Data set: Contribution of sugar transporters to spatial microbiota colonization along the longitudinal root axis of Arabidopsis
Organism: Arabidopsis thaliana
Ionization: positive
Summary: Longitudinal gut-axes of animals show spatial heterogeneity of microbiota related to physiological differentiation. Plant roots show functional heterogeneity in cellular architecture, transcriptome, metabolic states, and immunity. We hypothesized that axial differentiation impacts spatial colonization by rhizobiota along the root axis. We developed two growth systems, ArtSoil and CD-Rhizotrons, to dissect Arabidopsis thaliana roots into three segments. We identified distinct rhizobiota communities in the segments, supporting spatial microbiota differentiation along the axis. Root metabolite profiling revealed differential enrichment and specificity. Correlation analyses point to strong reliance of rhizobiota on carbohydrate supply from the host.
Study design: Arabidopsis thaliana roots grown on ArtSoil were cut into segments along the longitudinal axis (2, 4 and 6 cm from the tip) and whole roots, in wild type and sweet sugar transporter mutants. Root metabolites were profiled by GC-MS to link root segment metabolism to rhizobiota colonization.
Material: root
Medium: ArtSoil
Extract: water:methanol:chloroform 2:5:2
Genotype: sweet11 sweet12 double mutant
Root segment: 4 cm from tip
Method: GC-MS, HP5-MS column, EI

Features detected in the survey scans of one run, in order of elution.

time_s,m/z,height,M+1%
879,403.2,4.5e3,-
879,160.0,1.9e3,-
880,299.1,1.9e3,-
881,236.0,1.3e3,-
882,295.1,4.1e3,25
882,377.1,2.1e3,-
885,432.2,3.2e3,-
885,315.1,1.7e3,-
885,169.0,5.2e3,-
885,87.0,4.1e3,-
885,144.0,3.9e3,-
885,67.0,3.1e3,-
885,85.0,2.7e3,-
885,97.0,2.4e3,-
885,185.0,1.8e3,-
885,393.1,1.8e3,-
885,180.0,1.8e3,-
885,328.1,1.7e3,-
885,258.0,1.7e3,-
885,236.0,1.6e3,-
885,227.0,1.3e3,-
885,210.1,1.1e4,20
885,186.1,9.9e3,-
885,142.1,9.7e3,-
885,83.0,9.7e3,-
885,243.1,9.7e3,-
885,215.1,9.0e3,-
885,202.1,8.6e3,-
885,276.1,8.5e3,-
885,116.0,8.2e3,-
885,279.1,8.0e3,28
885,464.2,7.8e3,43
885,256.1,7.2e3,-
885,247.1,7.1e3,-
885,268.1,6.9e3,-
885,132.0,6.6e3,-
885,270.1,6.3e3,-
885,265.1,6.3e3,28
885,390.2,5.2e3,37
885,331.1,5.1e3,-
